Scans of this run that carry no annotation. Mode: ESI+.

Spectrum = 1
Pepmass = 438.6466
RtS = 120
# mz I(rel)
151.0375 100
313.0946 46
289.0513 43
153.1231 23
314.0726 23
249.0534 21
430.1395 20
317.1085 19
293.0291 19
282.0705 18
135.1203 18
354.0883 18
193.0450 18
295.0867 18
330.0631 18
169.0563 17
346.0689 17
351.1227 17
154.1422 16
329.9937 16
152.0425 14
178.0582 14
391.8615 14
427.1333 14
107.0826 13
217.0562 13
97.0594 13
171.0559 13
//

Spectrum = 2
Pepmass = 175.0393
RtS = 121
# mz I(rel)
173.0396 100
155.0285 47
149.0049 37
166.0303 37
146.0280 36
159.0033 36
120.0816 34
158.0017 33
171.9154 22
150.0131 19
//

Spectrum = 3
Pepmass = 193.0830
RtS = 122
# mz I(rel)
193.0803 100
146.0584 49
160.0201 25
135.0319 14
120.0829 13
140.0088 12
134.9769 10
187.9580 9
144.0753 8
147.0671 8
168.0098 8
91.0528 7
124.9918 7
100.0826 6
148.9988 4
//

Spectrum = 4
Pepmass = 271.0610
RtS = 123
# mz I(rel)
271.0620 100
120.0798 97
166.0901 36
206.0847 29
240.0546 29
264.0560 29
202.0789 25
234.0751 24
238.0746 23
253.0919 19
220.0631 17
249.0688 17
188.0666 17
261.0826 15
233.0372 15
237.0475 15
121.0834 14
191.0325 14
256.1317 14
230.0797 13
246.0332 13
199.2209 12
228.0463 12
248.0384 11
159.0401 11
178.0504 11
98.9761 10
196.0674 10
//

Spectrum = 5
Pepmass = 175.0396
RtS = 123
# mz I(rel)
117.0345 100
120.0797 100
125.0638 100
125.0006 98
91.0558 85
173.0346 78
175.0410 68
107.0211 63
110.0177 61
149.0516 56
156.9613 56
106.9906 54
151.9860 51
155.0254 51
122.0217 49
158.0008 44
168.0225 44
104.0589 41
99.0456 27
//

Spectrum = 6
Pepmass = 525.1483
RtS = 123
# mz I(rel)
274.0674 100
523.2228 18
179.0677 15
275.0705 14
523.1728 12
202.0677 12
209.0807 12
192.0841 12
93.0725 10
499.9256 10
400.0258 10
507.9893 10
177.0548 10
247.8050 10
309.1248 10
330.9668 10
116.0558 10
161.1341 10
356.0992 10
149.0200 9
268.0795 9
385.1379 9
469.0666 9
204.0388 9
208.0635 9
377.0910 9
295.1117 9
423.1050 9
//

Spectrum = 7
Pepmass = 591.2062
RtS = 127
# mz I(rel)
591.2051 100
232.0686 16
365.1221 13
429.1529 10
351.1047 8
219.0592 6
589.2040 4
588.1951 4
352.1067 4
188.0408 3
588.6948 3
193.0901 3
366.1213 2
335.0775 2
363.0978 2
175.0342 2
337.1327 2
250.0851 2
163.0766 2
233.0732 2
191.0702 2
381.1159 2
589.1532 2
248.1607 2
325.0829 2
251.0186 2
149.0361 2
215.0717 2
//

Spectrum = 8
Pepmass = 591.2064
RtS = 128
# mz I(rel)
591.2075 100
232.0702 20
365.1156 16
429.1476 16
351.1059 14
352.1125 8
219.0629 6
209.0837 6
175.0336 6
337.0708 6
525.1270 6
174.1160 5
331.2289 5
518.7930 5
589.1603 5
589.2210 5
281.8952 5
331.0685 5
424.8074 5
546.0638 5
588.2045 5
425.8454 5
444.4656 5
539.0541 5
427.1605 4
428.6872 4
250.0808 4
329.0867 4
//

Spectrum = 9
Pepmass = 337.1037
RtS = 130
# mz I(rel)
337.1040 100
127.0381 26
91.0525 23
231.0493 12
109.0255 6
306.1153 5
231.0830 5
99.0459 4
328.0970 4
312.9306 4
85.0261 3
116.9856 3
264.0920 3
294.9194 3
239.0740 3
128.0189 3
157.0651 3
210.0536 3
241.0121 3
294.1111 3
210.7673 3
287.0577 3
186.0529 2
295.0828 2
314.0990 2
201.0104 2
330.9387 2
128.0414 2
//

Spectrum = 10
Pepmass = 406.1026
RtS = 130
# mz I(rel)
406.0988 100
344.0191 19
85.0268 16
395.0717 16
124.9917 15
177.0579 14
121.0285 14
325.0754 13
369.0882 12
303.0902 11
404.1506 11
129.0533 11
326.0135 11
341.0286 11
219.0182 10
401.0529 9
177.0055 9
364.3163 9
219.0029 9
224.0641 9
245.0203 9
377.0639 9
161.0649 8
261.0544 8
145.0517 8
332.8850 8
392.2145 8
107.0499 7
//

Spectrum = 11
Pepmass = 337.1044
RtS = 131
# mz I(rel)
337.1042 100
127.0352 21
109.0270 17
91.0542 12
255.0520 11
326.0677 11
294.9250 9
159.0964 9
256.0983 8
136.9293 7
242.0376 6
285.1034 6
256.8908 6
231.0532 6
287.0471 6
219.0994 5
331.9060 5
331.3687 5
248.9805 5
103.0369 5
267.0793 5
308.9055 5
314.9158 5
132.0532 4
232.0529 4
253.0840 4
303.0447 4
321.0983 4
//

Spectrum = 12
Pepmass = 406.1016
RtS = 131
# mz I(rel)
406.0999 100
259.0532 22
97.0292 16
325.0706 15
303.0831 14
396.0764 14
223.0533 13
291.7413 12
127.0402 11
371.0400 11
383.0976 11
171.8550 10
179.0235 10
232.0562 10
253.0901 10
359.0551 10
369.0224 10
243.1693 9
310.7391 9
377.0484 9
401.0815 9
98.9753 9
159.0002 9
330.1398 9
234.9773 9
88.0154 9
210.0226 9
232.9341 9
//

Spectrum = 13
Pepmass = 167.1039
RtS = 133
# mz I(rel)
167.1038 100
84.9589 62
143.9943 26
125.9855 20
162.0072 16
133.0513 7
110.9739 7
102.9695 6
145.0598 5
105.0307 5
124.0845 5
138.9888 4
135.9774 4
137.0213 4
134.0241 4
121.0991 3
163.0106 3
149.0745 3
//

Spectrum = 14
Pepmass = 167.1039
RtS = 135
# mz I(rel)
167.1049 100
84.9591 99
143.9984 88
162.0082 46
125.9858 42
102.9696 33
150.0978 14
138.9940 11
151.1190 10
86.9633 8
93.0468 7
139.1130 5
//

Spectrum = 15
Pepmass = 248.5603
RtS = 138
# mz I(rel)
151.0396 100
237.0546 52
246.0569 36
203.0221 29
161.0131 17
221.0338 17
143.0020 15
158.9985 12
179.0219 11
177.0065 8
124.9904 7
175.0243 6
237.1695 6
153.0172 6
159.0339 5
228.0526 5
152.0324 5
219.0521 5
246.1044 4
121.0635 4
145.0457 4
151.0074 4
182.0443 4
185.0119 4
224.0821 4
225.0281 4
238.2261 4
239.0092 3
//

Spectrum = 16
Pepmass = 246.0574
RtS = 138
# mz I(rel)
151.0385 100
237.0520 43
221.0356 25
237.2579 18
161.0108 13
229.0864 12
189.0506 12
111.0408 9
216.0655 9
203.0232 8
172.0532 7
200.9472 7
133.0920 7
170.9610 7
171.0117 7
187.0392 7
202.1841 7
183.0531 6
198.9361 6
130.0739 6
219.0205 6
230.8879 6
231.0847 6
160.0008 5
201.9359 5
217.9772 5
158.9939 5
225.9304 5
//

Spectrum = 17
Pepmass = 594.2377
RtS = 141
# mz I(rel)
287.0549 100
449.1069 27
463.1222 19
343.0808 18
313.0688 12
367.0803 11
207.0658 9
288.0584 9
576.2260 6
464.1272 6
450.1140 5
409.0937 5
177.0563 4
192.0326 4
445.1179 4
339.0833 4
427.1105 3
574.1826 3
132.0123 3
344.0792 3
397.0897 2
391.0814 2
337.1033 2
175.0370 2
577.2302 2
489.1904 2
//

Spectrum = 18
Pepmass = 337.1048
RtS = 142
# mz I(rel)
337.1038 100
287.0496 38
335.0671 9
326.0721 9
305.0587 9
310.0689 7
187.9565 7
223.0844 7
228.0054 6
319.0740 6
261.1544 6
297.0288 5
268.0602 5
273.9822 5
303.9772 5
260.1007 5
312.9257 5
167.0178 5
264.0812 5
294.9351 5
335.2827 5
160.0798 5
162.0512 4
208.0750 4
312.8971 4
145.0298 4
318.0555 4
324.0951 4
//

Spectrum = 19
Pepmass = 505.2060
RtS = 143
# mz I(rel)
207.0631 100
177.0553 57
147.0452 32
326.1379 28
208.0717 21
311.1228 20
323.1103 18
137.0610 17
265.1591 17
243.1142 15
441.1283 14
415.1866 13
151.0787 13
258.1471 13
237.0321 12
356.4353 12
462.8346 12
138.9640 12
167.0719 12
313.2342 12
330.9785 12
399.1736 12
292.1464 12
319.1129 12
320.9825 12
354.0498 12
184.0806 11
175.0379 11
//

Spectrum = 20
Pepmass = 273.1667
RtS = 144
# mz I(rel)
273.1640 100
229.0834 21
177.0954 20
214.0652 18
133.9784 16
188.0173 14
229.0551 13
262.9498 13
266.9506 13
254.2645 12
226.1447 11
150.9690 10
239.0471 10
160.9860 10
180.9197 10
234.0243 9
254.1743 9
128.9868 9
253.0103 8
229.9909 8
192.0009 7
234.9568 7
233.9660 7
271.2711 6
208.8810 5
251.0375 5
//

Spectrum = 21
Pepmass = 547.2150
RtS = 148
# mz I(rel)
547.2156 100
177.0553 49
441.1834 30
207.0633 26
409.1691 24
185.1317 24
399.1754 23
335.1448 21
487.2085 21
319.1098 17
417.0444 17
424.1830 16
205.0527 16
251.0729 16
333.1827 16
371.1862 16
185.0932 15
237.1666 15
451.1687 15
459.2031 14
145.0515 14
326.1349 14
400.1796 14
181.0673 13
221.1348 13
353.1700 13
392.1501 13
415.9978 13
//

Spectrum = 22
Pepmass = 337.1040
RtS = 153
# mz I(rel)
337.1048 100
177.0516 12
316.0973 11
251.0778 8
207.0606 7
329.0880 6
191.0282 6
297.1863 6
300.0803 5
258.8965 5
165.0376 5
147.0382 5
264.0665 5
305.0987 5
163.0444 4
287.0400 4
299.0480 4
276.8943 4
312.9311 4
282.8974 4
297.8953 4
200.9661 4
260.0153 4
109.0604 4
335.1506 4
296.0459 4
317.0055 4
325.0536 4
//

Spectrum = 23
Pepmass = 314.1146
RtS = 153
# mz I(rel)
149.0591 100
137.0591 63
282.0926 33
312.0889 24
305.1027 23
185.1438 21
162.0811 19
201.0791 19
192.0834 19
204.0710 19
284.8423 19
151.0455 18
292.0847 18
237.2752 17
97.9880 17
296.0963 17
183.1136 16
206.0843 16
228.0917 16
117.0708 15
216.1045 15
235.9445 15
257.1002 15
92.0599 14
123.0352 14
298.0987 14
210.0930 13
257.0740 13
//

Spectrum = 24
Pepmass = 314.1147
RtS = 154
# mz I(rel)
149.0587 100
282.0952 61
189.9983 25
237.0829 21
245.0892 18
307.1118 18
281.0737 16
95.0486 16
192.0574 16
233.0558 16
147.0445 15
251.1489 14
266.1046 14
171.1299 14
273.0822 14
294.1006 14
145.0282 13
201.0877 13
212.0820 13
269.0547 13
107.0879 12
155.0865 12
229.0518 12
247.8321 12
113.9661 12
129.0693 12
214.0935 11
228.0914 11
//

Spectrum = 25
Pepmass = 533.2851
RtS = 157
# mz I(rel)
533.2847 100
207.0626 33
177.0564 22
175.0381 11
149.0551 7
160.0767 7
208.0637 6
192.1268 5
520.0306 5
205.1320 5
510.4968 5
493.3285 5
305.2555 4
223.0670 4
371.2311 4
359.0849 4
400.0987 4
147.0399 4
398.9740 4
176.9796 4
369.1214 4
325.1239 3
267.0230 3
269.0134 3
282.9849 3
137.0938 3
219.9842 3
288.0123 3
//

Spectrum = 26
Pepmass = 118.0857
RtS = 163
# mz I(rel)
118.0861 100
100.1127 8
//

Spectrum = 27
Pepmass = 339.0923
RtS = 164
# mz I(rel)
337.1059 100
177.0562 46
145.0277 23
272.0624 20
179.0677 20
337.0734 18
287.0691 16
221.0337 13
321.0984 13
179.0222 12
147.0443 10
137.0599 8
203.0215 8
252.9931 8
313.0689 8
281.0686 8
339.0919 7
278.0947 7
277.0854 7
178.0597 7
116.9839 6
263.0656 6
119.0489 6
241.0446 6
165.0513 5
189.0321 5
135.0460 5
265.0403 5
//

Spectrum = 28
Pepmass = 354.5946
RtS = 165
# mz I(rel)
303.0874 100
343.0860 86
153.0181 85
334.0802 77
177.0541 71
325.0734 70
137.0609 32
201.0575 30
344.0971 24
163.0392 23
335.0865 19
175.1261 18
149.0622 18
234.9838 18
85.0298 17
177.0081 17
237.0234 17
301.0628 16
219.0189 16
325.0323 16
304.0898 15
195.0273 14
179.0235 14
150.0658 13
231.0556 13
183.0014 13
143.0030 13
282.0932 13
//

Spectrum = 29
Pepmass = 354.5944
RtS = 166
# mz I(rel)
325.0809 100
343.0856 83
201.0547 73
334.0834 68
177.0554 60
153.0174 40
137.0606 36
303.0898 36
119.0479 28
335.0918 21
249.0556 19
344.0970 17
325.3209 16
307.0689 16
233.0629 16
129.0530 15
179.0272 15
305.0815 15
277.0806 15
249.0865 14
261.0497 14
238.0322 13
265.0717 12
202.0606 12
203.0270 12
339.3845 12
173.0093 11
252.0311 11
//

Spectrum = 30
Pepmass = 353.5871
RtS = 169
# mz I(rel)
301.0685 100
333.0677 26
167.0715 25
158.9972 24
302.0741 23
286.0479 20
342.0848 15
249.1183 15
219.0179 14
314.0717 14
110.9715 12
147.0865 12
303.0872 12
340.0685 11
251.0830 11
257.0542 11
265.0864 11
276.9596 11
342.9863 11
323.0281 11
135.9970 10
245.0271 10
290.0508 10
157.0775 10
175.0237 10
222.1216 10
322.1012 10
339.1079 10
//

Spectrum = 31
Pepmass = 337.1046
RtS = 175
# mz I(rel)
337.1064 100
119.0470 12
177.0211 10
294.9151 8
177.0545 8
314.9296 8
219.0605 7
164.0409 7
186.0519 7
207.0575 7
130.9615 7
159.0027 6
325.0544 6
246.0816 6
335.1849 6
257.0838 6
136.0366 6
161.1201 6
256.0256 5
137.0576 5
109.0622 5
134.9421 5
145.0255 5
212.0015 5
329.9153 5
218.0336 5
221.0105 5
299.9247 5
//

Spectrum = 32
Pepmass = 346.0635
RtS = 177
# mz I(rel)
346.0643 100
332.0502 61
324.0620 31
301.0344 30
325.1041 29
193.0306 27
344.2388 25
137.0613 25
167.0750 23
223.1404 23
203.0569 22
288.9196 22
121.9225 21
289.0371 21
329.3791 21
328.1697 21
213.0422 20
273.0435 20
176.0417 19
183.0272 19
320.9039 19
247.0020 19
299.0233 18
182.0415 17
230.0409 17
265.9090 17
293.0407 17
98.9722 16
//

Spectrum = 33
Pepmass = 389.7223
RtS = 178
# mz I(rel)
389.7225 100
375.7264 26
340.2073 15
354.2097 13
340.7149 11
194.1321 7
86.0951 6
376.2257 5
341.1968 5
244.1170 4
169.0930 4
185.1026 4
159.0777 4
358.8228 4
254.1626 3
326.9154 3
179.1158 3
87.0992 3
227.1438 3
237.1352 3
309.1102 3
289.0060 3
345.0059 3
354.2923 3
105.0677 3
361.0683 3
199.1082 2
182.0943 2
//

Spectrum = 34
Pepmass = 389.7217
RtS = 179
# mz I(rel)
389.7231 100
375.7242 23
86.0954 17
254.1605 13
340.2087 9
130.0640 6
354.7107 6
376.2242 5
354.2095 5
340.7061 5
381.7110 4
353.7136 4
177.0565 4
255.1661 4
351.2088 3
141.1024 3
207.0955 3
219.0148 3
208.1050 3
185.1132 3
282.1736 3
369.0958 3
376.7509 3
154.0963 3
173.0657 3
368.2217 2
224.0510 2
381.2086 2
//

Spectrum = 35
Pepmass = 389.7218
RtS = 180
# mz I(rel)
389.7208 100
375.7263 30
354.2072 14
297.0928 12
237.1300 11
376.2251 11
166.0945 11
159.0904 10
161.0941 10
177.0532 8
189.0878 8
369.1136 8
179.1220 7
371.1538 7
130.0638 7
237.0297 7
165.0903 6
301.0670 6
320.0367 6
279.0997 6
354.7054 6
147.0803 6
305.3318 6
353.7080 5
86.0937 5
364.9229 5
370.0489 5
299.0478 5
//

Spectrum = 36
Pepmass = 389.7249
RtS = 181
# mz I(rel)
389.7227 100
376.2235 17
298.1694 16
165.0895 16
167.0733 15
340.1947 15
227.2349 15
159.0889 14
189.0884 13
353.7052 11
354.6995 11
322.1239 10
375.7181 10
159.0580 10
356.0403 10
371.1492 9
387.1776 9
169.0857 9
214.1406 9
327.1976 9
354.1984 8
115.0846 8
310.8896 8
210.0686 7
257.1167 7
319.0653 7
330.1485 7
370.1090 7
//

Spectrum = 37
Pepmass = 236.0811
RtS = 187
# mz I(rel)
149.0977 100
121.1028 63
203.0228 56
93.0727 43
221.0330 34
179.0206 27
185.0137 26
227.0789 22
236.0824 20
142.9986 18
105.0414 15
85.0303 13
215.9175 12
184.9680 12
91.0505 11
196.0505 11
98.9775 11
220.0618 11
185.0831 11
213.9484 10
181.0161 9
119.0776 9
222.0357 9
231.9249 9
210.9923 8
183.9142 8
212.9634 8
151.0246 7
//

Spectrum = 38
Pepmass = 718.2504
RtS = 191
# mz I(rel)
209.0802 100
387.1433 94
191.0703 51
151.0406 33
388.1492 27
192.0763 25
417.1594 25
223.0403 21
357.1307 20
177.0554 18
137.0588 17
675.2646 13
312.0893 13
167.0690 12
138.0626 12
176.0435 12
115.0528 11
211.0827 10
355.1188 10
605.2515 10
163.0378 10
163.0736 10
203.0712 10
129.0695 10
293.1301 10
205.0705 9
417.0744 9
181.0513 9
//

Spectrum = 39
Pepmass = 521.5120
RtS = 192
# mz I(rel)
207.0623 100
507.5031 50
498.5026 29
175.0440 23
408.1021 21
451.4957 16
432.1060 15
519.7416 14
497.4786 12
145.0239 11
475.2625 11
254.0956 11
433.1606 11
337.1061 11
301.0642 10
341.1410 10
519.5006 10
191.0690 10
243.0005 10
354.1078 10
131.0411 10
205.1145 10
471.5602 10
481.2500 10
498.9900 10
456.0919 9
191.1890 9
212.9168 9
//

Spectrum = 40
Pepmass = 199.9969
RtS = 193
# mz I(rel)
199.9947 100
176.9781 47
176.0101 33
176.0430 30
158.0034 26
175.9687 26
125.0030 23
194.0561 15
158.9653 14
174.9841 12
152.0638 12
106.9852 11
177.9729 11
140.9598 11
170.9698 11
193.9890 9
145.1001 9
171.0787 9
176.1213 5
//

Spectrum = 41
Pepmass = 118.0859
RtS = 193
# mz I(rel)
118.0855 100
106.5001 13
//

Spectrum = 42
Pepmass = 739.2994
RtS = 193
# mz I(rel)
369.1551 100
531.2075 64
165.0906 51
337.1088 41
355.1218 40
177.0521 33
532.2070 33
161.0941 32
225.1143 32
514.1978 32
189.0892 31
495.1782 29
513.1985 29
201.0545 25
290.0605 25
333.1308 22
370.1577 21
337.0557 19
207.1013 18
305.0790 18
477.1621 17
175.0367 16
137.0979 15
351.1447 14
379.1311 13
135.0691 13
243.0544 12
277.0845 12
//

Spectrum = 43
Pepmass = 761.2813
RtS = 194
# mz I(rel)
589.2080 100
761.2867 97
675.2499 22
529.1974 21
355.1169 19
571.2047 19
676.2557 19
267.0917 14
177.0523 14
166.0798 13
572.2101 13
371.1143 11
590.2239 11
323.0908 10
598.1956 10
128.0467 9
463.4136 9
592.6669 9
277.0828 8
337.1083 8
758.3600 8
207.0618 8
499.2323 8
311.0883 8
737.3076 8
233.0252 8
283.0988 8
506.1660 8
//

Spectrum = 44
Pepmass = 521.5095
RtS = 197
# mz I(rel)
207.0646 100
510.0047 24
177.0555 23
507.9944 23
147.0441 19
395.4854 16
507.4795 15
269.0294 13
498.4935 13
408.0565 12
306.0203 12
208.0658 11
373.3099 11
261.0981 11
518.9868 11
288.1525 10
339.1160 10
442.4760 10
452.0081 10
153.1239 10
287.0592 10
175.0284 9
447.8077 9
246.0463 9
290.0542 9
103.0407 9
221.0087 9
261.0559 9
//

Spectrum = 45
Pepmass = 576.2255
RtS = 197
# mz I(rel)
576.2255 100
88.0384 37
192.0340 28
132.0100 16
281.0003 7
489.1953 6
527.1677 5
183.0874 5
121.0973 5
169.0651 5
193.0368 5
161.0620 4
122.0261 4
216.1162 4
431.0813 4
331.0935 4
408.0050 4
479.7793 4
528.1794 4
229.0854 4
455.2109 4
162.0650 4
427.0511 4
133.0646 3
316.1189 3
385.2018 3
400.1286 3
112.0735 3
//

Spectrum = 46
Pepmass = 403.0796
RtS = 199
# mz I(rel)
317.0666 100
352.0613 21
355.1181 17
302.0392 16
237.0324 15
225.0063 14
319.0697 12
372.0855 11
201.0053 11
361.0645 10
381.0798 10
303.0403 10
105.0360 10
337.1093 9
262.0346 9
274.0411 9
259.0547 9
285.0436 9
318.0680 9
177.0067 8
335.1890 8
392.0283 8
151.0377 8
230.9585 8
239.0733 8
310.0562 8
367.3943 8
231.0051 7
//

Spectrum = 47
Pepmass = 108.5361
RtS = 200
# mz I(rel)
96.0067 100
98.0124 59
87.0031 53
//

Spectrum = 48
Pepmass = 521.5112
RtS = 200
# mz I(rel)
207.0657 100
498.4918 75
507.5004 72
167.0741 29
519.0037 26
177.0546 24
147.0467 21
507.9972 19
344.2014 19
387.1904 18
494.4908 18
465.9737 17
510.0106 17
237.1785 17
431.0513 17
463.1136 16
486.2160 16
519.1644 16
518.1689 16
206.0604 15
361.1996 15
429.1873 15
475.7433 15
172.1257 15
175.0743 15
309.1002 15
416.1216 15
441.2277 15
//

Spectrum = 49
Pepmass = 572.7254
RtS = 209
# mz I(rel)
97.0277 100
467.1741 86
493.1694 61
485.1838 51
95.0489 49
371.1530 45
415.1417 42
359.1846 36
389.1665 34
504.1944 31
411.2154 31
449.1614 31
433.1486 31
353.1421 29
483.2073 26
426.1906 25
393.2043 24
503.1938 24
495.1960 24
145.0634 23
456.1849 23
456.6920 23
482.1976 23
329.1471 23
457.1910 23
473.1977 22
471.2380 22
475.1734 22
//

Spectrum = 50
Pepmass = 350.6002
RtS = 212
# mz I(rel)
315.0813 100
325.1070 42
272.0627 34
281.0670 23
263.0593 15
330.0825 13
161.0135 12
292.0768 12
177.0031 10
337.1009 9
307.1035 9
324.0837 9
326.1089 9
179.0287 8
185.0150 8
201.0030 8
321.0814 7
137.0579 7
205.0622 7
266.0909 7
170.9961 7
217.0974 6
273.0649 6
165.0038 6
230.0591 6
251.0659 6
341.0712 6
188.0379 5
//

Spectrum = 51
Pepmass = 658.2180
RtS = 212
# mz I(rel)
485.1799 100
635.1982 69
589.1977 67
636.2020 48
467.1844 38
503.2024 38
617.1826 38
486.1901 38
607.2007 33
389.1592 24
407.1506 20
371.1540 20
315.0894 19
635.1121 19
590.2073 18
285.1113 15
441.1975 15
351.1599 15
618.1837 15
431.1456 14
307.1188 14
415.1114 14
389.1197 13
433.1451 13
425.1642 13
513.5264 13
543.1894 13
508.2085 13
//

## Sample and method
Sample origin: Citrus sinensis
Acquired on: maXis 4G
Study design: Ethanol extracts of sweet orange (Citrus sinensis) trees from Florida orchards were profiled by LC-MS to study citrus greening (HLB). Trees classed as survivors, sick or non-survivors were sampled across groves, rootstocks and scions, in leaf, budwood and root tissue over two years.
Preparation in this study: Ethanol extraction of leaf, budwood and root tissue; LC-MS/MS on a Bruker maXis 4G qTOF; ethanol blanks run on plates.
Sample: extract: ethanol
Project: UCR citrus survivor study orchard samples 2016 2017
